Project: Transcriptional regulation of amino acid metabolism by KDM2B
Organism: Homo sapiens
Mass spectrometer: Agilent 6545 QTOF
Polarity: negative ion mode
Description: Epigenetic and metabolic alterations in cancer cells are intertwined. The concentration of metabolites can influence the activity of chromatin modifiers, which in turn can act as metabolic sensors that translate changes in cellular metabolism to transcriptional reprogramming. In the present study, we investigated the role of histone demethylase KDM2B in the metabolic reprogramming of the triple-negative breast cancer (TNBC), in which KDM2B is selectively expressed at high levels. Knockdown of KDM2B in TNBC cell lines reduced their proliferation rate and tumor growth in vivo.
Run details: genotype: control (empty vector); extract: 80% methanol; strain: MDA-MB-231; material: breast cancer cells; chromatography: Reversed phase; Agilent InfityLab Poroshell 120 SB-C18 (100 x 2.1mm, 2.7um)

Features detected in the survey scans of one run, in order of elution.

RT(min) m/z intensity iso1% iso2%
15.29 461.005 4.2e4 - -
15.29 589.031 4.1e4 - -
15.30 535.002 4.2e4 - -
15.30 243.160 3.8e4 - -
15.30 509.005 4.1e4 - -
15.31 495.007 4.9e4 - -
15.32 247.170 5.3e4 - -
15.32 458.989 4.0e4 - -
15.34 327.218 4.9e4 - -
15.36 497.005 3.8e4 - -
15.37 565.012 5.4e4 - -
15.37 489.017 4.3e4 - -
15.37 500.998 4.2e4 - -
15.37 467.015 4.1e4 - -
15.37 577.031 3.7e4 - -
15.38 355.195 7.5e4 22 -
15.38 615.047 5.0e4 - -
15.38 364.068 4.2e4 - -
15.38 677.044 3.8e4 - -
15.39 409.108 7.4e4 27 -
15.40 161.044 4.5e4 - -
15.40 524.997 3.9e4 - -
15.41 557.025 4.2e4 - -
15.43 563.014 4.9e4 - -
15.43 286.997 4.2e4 - -
15.44 647.013 4.2e4 - -
15.45 419.032 4.1e4 - -
15.45 617.004 3.8e4 - -
15.48 448.307 1.1e5 30 -
15.48 501.036 3.8e4 - -
15.49 267.160 8.6e4 - -
15.49 287.223 6.4e4 - -
15.49 779.052 4.0e4 - -
15.49 467.014 4.0e4 - -
15.49 761.026 4.2e4 - -
15.51 341.179 2.3e5 22 -
15.51 469.029 5.9e4 - -
15.51 533.004 4.6e4 - -
15.51 160.975 4.4e4 - -
15.52 305.187 1.5e5 18 -
15.52 262.182 5.9e4 - -
15.52 411.008 4.1e4 - -
15.53 441.098 2.2e5 25 -
15.53 407.281 8.8e4 - -
15.53 551.033 3.9e4 - -
15.53 545.005 3.8e4 - -
15.54 453.287 2.1e5 28 -
15.54 419.032 4.1e4 - -
15.55 797.043 3.9e4 - -
15.55 563.033 3.8e4 - -
15.55 453.099 9.0e4 35 -
15.55 547.020 3.9e4 - -
15.55 503.014 3.9e4 - -
15.57 256.192 5.1e4 - -
15.57 617.004 4.6e4 - -
15.58 349.056 6.9e4 - -
15.58 469.094 3.9e5 27 -
15.58 255.233 7.1e4 - -
15.58 215.165 6.1e4 - -
15.62 495.028 3.8e4 - -
15.63 563.014 3.8e4 - -
15.65 409.094 5.6e4 - -
15.66 315.253 1.2e5 16 -
15.66 565.012 3.8e4 - -
15.66 293.179 6.5e4 - -
15.66 287.039 4.2e4 - -
15.69 341.164 2.6e5 17 31
15.69 234.186 6.1e4 - -
15.69 368.183 3.8e4 - -
15.70 313.239 1.2e5 23 -
15.71 287.223 2.6e5 17 -
15.73 357.175 4.4e4 - -
15.74 136.909 7.5e4 - -
15.74 533.005 3.9e4 - -
15.75 321.210 8.0e4 - -
15.76 250.057 1.8e5 - -
15.76 221.947 6.1e4 - -
15.76 547.021 4.1e4 - -
15.77 257.212 9.8e4 - -
15.78 311.223 6.1e4 - -
15.80 583.041 3.9e4 - -
15.81 459.064 1.8e5 34 33
15.81 207.046 1.2e5 - -
15.82 229.181 2.6e5 11 -
15.86 470.088 1.8e5 27 -
15.86 349.180 4.7e4 - -
15.87 235.170 2.6e5 15 -
15.87 291.160 2.6e5 17 -
15.90 343.213 4.6e4 - -
15.90 189.931 6.9e4 - -
15.90 325.148 3.9e4 - -
15.92 206.050 1.2e5 - -
15.93 255.196 4.9e4 - -
15.94 241.181 1.0e5 - -
15.98 315.254 2.6e5 22 -
15.98 329.234 7.0e4 23 -
15.98 286.996 4.0e4 - -
16.01 327.218 5.2e4 - -
16.01 497.349 4.0e4 - -
16.05 291.160 2.9e5 19 -
